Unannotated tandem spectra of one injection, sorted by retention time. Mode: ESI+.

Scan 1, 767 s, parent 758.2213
#MZ, Intensity
256.823, 34
299.064, 51
301.059, 35
372.743, 26
374.738, 30
430.691, 33
432.689, 44
436.685, 38
486.657, 27
488.656, 71
490.654, 88
492.653, 100
546.617, 39
548.613, 27

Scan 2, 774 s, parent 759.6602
#MZ, Intensity
254.822, 38
256.822, 80
258.816, 22
314.778, 21
372.737, 26
374.738, 29
430.698, 56
434.692, 36
488.655, 52
490.654, 87
544.620, 34
546.616, 47
548.608, 100
550.609, 29

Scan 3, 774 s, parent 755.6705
#MZ, Intensity
80.948, 26
256.821, 23
258.821, 26
430.698, 39
432.694, 98
434.695, 32
486.660, 42
487.695, 24
488.654, 100
488.720, 27
490.655, 68
492.653, 30
544.622, 23
546.617, 34

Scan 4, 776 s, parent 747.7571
#MZ, Intensity
258.816, 18
312.782, 23
370.743, 18
372.741, 38
374.733, 54
376.731, 24
425.740, 24
427.739, 43
428.704, 37
430.698, 100
432.693, 26
480.736, 19
483.703, 18
485.694, 21

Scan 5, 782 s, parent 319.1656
#MZ, Intensity
80.948, 16
158.095, 14
213.111, 73
229.231, 13
237.111, 23
238.104, 12
239.089, 13
249.117, 13
253.738, 12
261.109, 23
261.140, 12
303.706, 13
310.702, 14
319.166, 100

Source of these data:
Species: Porites
Mass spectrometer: maXis
Study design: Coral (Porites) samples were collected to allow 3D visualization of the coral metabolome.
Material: coral tissue
Data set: 3D Coral Metabolomics
Accession: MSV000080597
